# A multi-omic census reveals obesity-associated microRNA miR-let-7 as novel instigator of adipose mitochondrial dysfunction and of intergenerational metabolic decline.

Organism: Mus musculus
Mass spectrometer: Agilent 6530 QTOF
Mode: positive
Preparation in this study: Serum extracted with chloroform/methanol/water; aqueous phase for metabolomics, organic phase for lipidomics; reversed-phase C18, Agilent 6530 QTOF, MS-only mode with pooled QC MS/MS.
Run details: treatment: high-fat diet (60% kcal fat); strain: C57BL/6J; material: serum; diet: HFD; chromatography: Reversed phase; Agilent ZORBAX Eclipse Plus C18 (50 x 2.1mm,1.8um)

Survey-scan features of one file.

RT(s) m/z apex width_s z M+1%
90 97.970 9.0e2 4 - -
90 233.112 1.4e3 3 - -
90 199.069 2.6e3 4 - -
90 339.154 2.0e3 2 - -
90 233.115 2.0e3 3 - -
90 334.064 1.7e3 3 - -
91 175.022 4.2e3 4 - -
91 260.974 2.9e3 3 - -
91 303.058 2.4e3 3 - -
91 348.992 2.1e3 2 - -
91 110.035 1.9e3 2 - -
91 426.081 1.6e3 2 - -
91 325.041 1.4e3 3 - -
91 306.155 1.3e3 2 - -
91 354.077 9.5e2 4 - -
91 197.004 8.5e2 2 - -
91 477.103 8.0e2 2 - -
91 337.033 7.8e2 2 - -
91 327.062 7.5e2 3 - -
91 128.067 7.2e2 4 - -
91 485.119 7.1e2 2 - -
91 121.140 3.6e3 3 - -
91 229.976 3.2e3 3 - -
91 319.070 3.1e3 2 - -
91 271.002 2.5e3 3 - -
91 283.091 2.0e3 2 - -
91 281.074 1.7e3 2 - -
91 313.011 1.6e3 2 - -
91 133.516 1.4e3 3 - -
91 375.997 9.7e2 3 - -
91 463.114 8.2e2 2 - -
91 343.044 7.7e2 2 - -
91 157.010 7.6e2 2 - -
91 427.091 7.6e2 3 - -
91 174.535 7.2e2 4 - -
91 271.990 7.0e2 2 - -
92 240.098 2.4e3 3 - -
92 91.018 1.2e3 4 - -
92 312.109 1.1e3 2 - -
92 160.134 8.4e2 3 - -
92 184.059 3.7e3 3 - -
92 162.075 3.2e3 3 - -
92 240.099 1.9e3 2 - -
92 169.047 1.4e3 5 - -
92 194.119 1.3e3 2 - -
92 148.080 7.3e2 2 - -
93 159.023 1.0e3 5 - -
93 213.122 1.0e3 3 - -
93 178.123 1.0e3 19 - -
93 383.117 7.5e2 2 - -
93 224.128 1.4e3 3 - -
93 202.030 1.1e3 9 - -
93 130.526 9.2e2 8 - -
93 173.076 7.4e2 3 - -
93 85.029 7.2e2 2 - -
94 186.076 1.4e3 16 - -
94 175.015 1.3e3 4 - -
94 146.074 9.1e2 3 - -
94 156.064 2.1e3 8 - -
94 97.968 1.3e3 5 - -
94 164.921 8.3e2 2 - -
94 204.057 6.9e2 9 - -
94 125.987 2.5e3 5 - -
94 167.013 1.6e3 4 - -
94 206.046 8.6e2 6 - -
95 90.977 1.6e3 8 - -
95 80.948 1.5e3 14 - -
95 388.111 1.5e3 4 2 31
95 174.957 1.2e3 4 - -
95 194.117 9.9e2 7 - -
95 130.007 1.9e3 6 - -
95 107.090 8.3e2 7 - -
96 243.084 3.3e3 3 - -
96 195.993 8.7e2 5 - -
96 293.137 6.9e2 7 - -
96 208.154 3.7e3 3 1 19
96 136.049 3.1e3 6 - -
96 133.057 1.4e3 4 - -
96 387.015 1.2e3 2 - -
96 142.952 9.4e2 5 - -
96 160.124 8.5e2 5 - -
96 97.028 7.8e2 3 - -
96 325.017 2.7e3 3 - -
96 162.529 1.5e3 3 - -
96 64.104 1.4e3 16 - -
96 232.061 1.3e3 4 - -
96 379.076 1.1e3 3 - -
96 174.952 1.1e3 3 - -
96 402.125 1.0e3 2 - -
96 134.077 8.7e2 2 - -
96 116.105 7.9e2 3 - -
97 289.040 1.7e3 4 - -
97 198.104 1.2e3 3 - -
97 345.002 1.2e3 4 - -
97 188.035 1.2e3 3 - -
97 513.100 8.6e2 2 - -
97 116.976 8.4e2 9 - -
97 661.321 7.1e2 2 - -
97 340.996 7.0e2 2 - -
97 180.100 1.4e3 2 - -
97 110.018 1.0e3 6 - -
97 169.046 9.6e2 5 - -
97 326.122 8.4e2 6 - -
97 87.045 4.0e3 3 - -
97 212.054 3.5e3 3 - -
97 190.071 3.3e3 3 - -
97 174.034 1.5e3 12 - -
97 366.117 1.2e3 3 - -
97 270.130 8.2e2 3 - -
97 150.978 7.8e2 7 - -
97 97.030 6.9e2 3 - -
98 105.051 1.9e3 3 - -
98 326.119 1.3e3 3 - -
98 314.132 2.2e3 2 - -
98 154.971 9.1e2 5 - -
99 131.929 1.9e3 8 - -
99 260.075 1.3e3 2 - -
99 205.019 1.2e3 2 - -
99 113.961 7.5e2 4 - -
99 90.008 7.2e2 9 - -
99 172.957 3.0e3 9 - -
99 205.131 2.1e3 3 - -
99 126.018 1.3e3 3 - -
99 185.041 8.9e2 2 - -
99 124.084 7.6e2 3 - -
99 304.140 1.6e3 3 - -
99 378.138 9.5e2 4 - -
99 383.101 8.1e2 4 - -
100 361.137 2.6e3 4 1 33
100 146.073 7.2e2 4 - -
100 322.129 1.2e3 4 - -
100 214.082 9.9e2 3 - -
100 110.012 9.4e2 6 - -
100 104.067 6.9e2 2 - -
101 245.158 1.0e3 3 - -
101 192.124 2.1e3 2 - -
101 224.129 1.2e3 8 - -
101 292.115 8.4e2 3 - -
101 154.968 7.6e2 2 - -
101 266.037 1.6e3 3 - -
101 120.059 1.3e3 3 - -
101 105.046 9.9e2 4 - -
101 429.102 8.5e2 3 - -
101 385.131 8.0e2 2 - -
101 439.059 7.8e2 2 - -
101 377.105 7.0e2 3 - -
102 226.045 3.7e3 3 - -
102 220.038 3.2e3 2 - -
102 453.051 2.8e3 3 - -
102 107.050 2.6e3 3 - -
102 77.039 2.5e3 2 - -
102 132.079 2.2e3 5 - -
102 233.115 2.0e3 3 - -
102 95.050 1.9e3 3 - -
102 568.188 1.9e3 2 - -
102 598.147 1.6e3 2 - -
102 582.175 1.6e3 2 - -
102 455.047 1.1e3 3 - -
102 109.075 8.4e2 4 - -
102 278.125 3.2e3 3 - -
102 147.108 2.2e3 11 - -
102 282.006 1.6e3 3 - -
102 401.101 1.4e3 3 - -
102 117.056 8.4e2 4 - -
102 273.977 7.5e2 3 - -
102 112.051 1.4e3 3 - -
102 417.073 1.2e3 2 - -
102 263.080 7.8e2 2 - -
103 258.109 1.9e3 3 - -
103 296.066 1.8e3 3 - -
103 924.015 1.3e3 37 - -
103 227.058 8.8e2 4 - -
103 345.138 7.0e2 2 - -
103 103.046 1.0e3 2 - -
103 178.120 1.0e3 3 - -
103 419.315 6.9e2 11 - -
104 353.133 1.8e3 3 1 26
104 232.128 8.6e2 2 - -
104 85.028 8.4e2 6 - -
104 68.995 7.0e2 2 - -
104 102.014 2.8e3 16 - -
104 230.156 9.5e2 10 - -
104 336.119 6.9e2 3 - -
104 348.163 8.9e2 3 - -
104 163.059 6.9e2 5 - -
105 158.963 2.8e3 16 - -
105 60.045 2.1e3 5 - -
105 205.125 9.3e2 5 - -
105 202.030 8.9e2 6 - -
105 228.085 2.0e3 2 - -
105 110.015 1.1e3 7 - -
105 305.096 8.0e2 3 - -
105 167.013 2.4e3 7 - -
105 206.101 1.2e3 3 - -
105 195.995 9.0e2 8 - -
105 208.066 9.0e2 3 - -
105 152.027 7.9e2 5 - -
106 125.987 4.1e3 10 - -
106 122.963 1.2e3 5 - -
106 171.065 8.1e2 5 - -
106 327.080 7.6e2 3 - -
106 194.117 2.4e3 3 - -
106 83.061 2.1e3 7 - -
106 179.991 1.8e3 5 - -
106 90.977 1.5e3 5 - -
106 156.055 1.4e3 4 - -
106 116.977 8.3e2 5 - -
106 84.960 7.4e2 11 - -
106 119.090 7.3e2 2 - -
106 180.989 7.3e2 7 - -
106 81.521 3.4e3 6 - -
106 42.035 2.3e3 6 - -
106 130.008 2.3e3 15 - -
106 174.958 1.5e3 5 - -
106 221.091 1.2e3 3 - -
106 105.043 1.2e3 6 - -
106 178.123 1.1e3 9 - -
106 151.036 1.1e3 9 - -
106 59.061 8.4e2 7 - -
107 147.002 1.2e3 3 - -
107 185.041 7.0e2 5 - -
107 103.039 1.3e3 6 - -
107 188.092 1.7e3 1 - -
107 223.990 9.9e2 6 - -
107 124.086 8.2e2 5 - -
108 90.507 1.0e3 2 - -
108 419.313 8.8e2 7 - -
108 204.056 9.2e2 5 - -
108 230.982 8.1e2 5 - -
108 221.997 7.5e2 4 - -
108 184.980 1.3e3 4 - -
109 296.992 1.3e3 4 - -
109 435.141 1.1e3 2 - -
109 111.016 1.0e3 4 - -
109 142.945 1.0e3 2 - -
109 219.025 8.0e2 6 - -
109 154.084 4.2e3 3 - -
109 303.010 2.2e3 3 - -
109 392.114 2.0e3 2 - -
109 393.036 1.7e3 3 - -
109 353.090 1.3e3 2 - -
109 414.096 1.3e3 3 - -
109 427.164 1.2e3 2 1 44
109 55.018 1.2e3 4 - -
109 331.002 1.1e3 3 - -
109 69.071 1.1e3 3 - -
109 419.170 9.8e2 3 - -
109 428.082 9.0e2 2 - -
109 174.123 3.7e3 2 - -
109 119.035 3.4e3 4 - -
109 379.046 3.3e3 3 - -
109 141.016 3.2e3 4 - -
109 322.107 2.5e3 2 - -
109 288.075 2.4e3 2 - -
109 304.048 2.0e3 3 - -
109 353.017 1.7e3 5 - -
109 73.029 1.7e3 4 - -
109 259.031 1.6e3 2 - -
109 224.126 1.2e3 6 - -
109 215.981 7.9e2 4 - -
109 212.982 7.3e2 3 - -
109 161.001 7.0e2 3 - -
109 457.120 7.0e2 2 - -
110 302.046 2.4e3 3 - -
110 326.030 1.4e3 3 - -
110 211.984 1.0e3 4 - -
110 72.938 8.0e2 7 - -
110 198.008 3.1e3 4 - -
110 441.085 1.4e3 4 - -
110 178.971 1.4e3 4 - -
110 135.107 7.9e2 4 - -
110 230.152 7.5e2 5 - -
110 102.025 1.5e3 2 - -
110 111.013 8.0e2 4 - -
111 156.982 1.3e3 6 - -
111 188.998 2.2e3 6 - -
111 116.070 1.0e3 8 - -
111 147.110 1.6e3 8 - -
111 90.504 1.4e3 4 - -
111 103.038 1.3e3 9 - -
111 245.162 3.4e3 3 - -
111 230.024 2.7e3 6 - -
111 238.983 1.2e3 3 - -
112 361.138 2.2e3 3 - -
112 185.034 8.7e2 3 - -
112 169.058 3.5e3 3 - -
112 158.963 2.2e3 6 - -
112 129.065 1.7e3 4 - -
112 348.142 1.2e3 3 - -
112 179.990 1.1e3 3 - -
112 144.062 1.0e3 8 - -
112 146.078 7.6e2 2 - -
112 262.129 7.4e2 3 - -
112 135.002 7.1e2 3 - -
112 154.048 3.8e3 4 - -
112 158.003 3.8e3 4 - -
112 147.076 3.3e3 5 - -
112 295.157 3.2e3 4 1 17
112 316.136 2.7e3 4 - -
112 102.015 1.9e3 3 - -
112 130.008 1.6e3 5 - -
112 224.129 1.1e3 4 - -
112 183.080 1.0e3 6 - -
112 126.018 1.0e3 5 - -
112 90.976 8.7e2 2 - -
112 151.037 8.5e2 4 - -
113 90.055 2.4e3 3 - -
113 230.156 7.6e2 4 - -
113 195.997 1.2e3 4 - -
113 184.982 8.3e2 5 - -
113 116.976 7.6e2 2 - -
113 224.998 7.8e2 2 - -
113 365.070 7.4e2 3 - -
114 290.086 3.0e3 3 - -
114 175.018 2.0e3 5 - -
114 261.029 1.1e3 2 - -
114 269.240 9.1e2 4 - -
114 282.030 7.3e2 2 - -
114 224.126 1.2e3 4 - -
114 80.947 9.6e2 3 - -
114 134.028 9.0e2 2 - -
114 221.021 8.8e2 3 - -
114 289.031 7.6e2 4 - -
114 113.033 7.3e2 2 - -
114 272.098 7.0e2 2 - -
114 351.092 3.7e3 3 1 16
114 182.030 2.2e3 3 - -
114 189.009 2.0e3 5 - -
114 231.073 1.5e3 2 - -
114 359.090 1.4e3 3 - -
114 164.992 1.2e3 3 - -
114 366.061 1.1e3 2 - -
114 339.034 8.5e2 3 - -
114 147.024 8.1e2 3 - -
115 275.049 3.4e3 3 - -
115 43.019 2.9e3 3 - -
115 263.026 1.4e3 3 - -
115 69.034 1.3e3 5 - -
115 231.071 1.1e3 3 - -
115 381.067 6.9e2 2 - -
115 145.049 2.7e3 7 - -
115 285.003 1.5e3 4 - -
115 174.954 1.2e3 5 - -
115 411.031 1.1e3 3 - -
115 128.071 9.8e2 5 - -
115 109.076 7.2e2 12 - -
115 335.121 7.2e2 3 - -
115 269.029 1.5e3 3 - -
115 184.029 1.5e3 2 - -
115 105.012 9.4e2 3 - -
115 288.077 8.7e2 3 - -
115 413.124 8.6e2 3 - -
115 165.053 8.4e2 4 - -
115 173.028 7.5e2 4 - -
116 113.964 2.7e3 4 - -
116 200.088 1.8e3 4 - -
116 185.041 1.6e3 3 - -
116 204.980 1.1e3 4 - -
116 277.018 7.8e2 3 - -
116 395.061 7.0e2 2 - -
116 183.986 8.1e2 8 - -
116 198.075 4.0e3 1 - -
116 131.930 1.8e3 16 - -
116 158.080 1.5e3 2 - -
116 225.002 7.9e2 4 - -
117 188.050 1.4e3 6 - -
117 144.066 7.4e2 2 - -
117 290.082 1.1e3 4 - -
118 216.051 1.3e3 2 - -
118 432.237 1.4e3 3 - -
118 87.177 1.0e3 3 - -
118 342.169 9.9e2 3 - -
118 219.027 9.5e2 3 - -
118 220.077 6.9e2 3 - -
118 448.210 1.6e3 3 1 34
118 317.121 1.3e3 1 - -
118 363.121 8.3e2 2 - -
119 413.104 1.1e3 3 - -
119 366.128 1.0e3 3 - -
119 301.145 1.0e3 3 - -
119 147.111 9.7e2 6 - -
119 243.980 7.1e2 4 - -
119 232.028 2.1e3 5 - -
119 353.093 1.5e3 3 - -
119 156.044 1.4e3 3 - -
119 349.111 1.1e3 3 - -
119 329.142 1.0e3 3 - -
119 504.258 9.6e2 4 - -
119 130.968 7.1e2 4 - -
119 216.054 1.4e3 3 - -
119 241.152 1.1e3 2 - -
119 333.162 7.6e2 3 - -
119 223.992 7.5e2 9 - -
120 113.034 2.2e3 2 - -
120 404.142 9.0e2 2 - -
120 267.039 7.8e2 2 - -
120 251.064 2.9e3 3 - -
120 364.129 8.4e2 4 - -
121 113.035 2.9e3 3 - -
121 117.055 1.6e3 5 - -
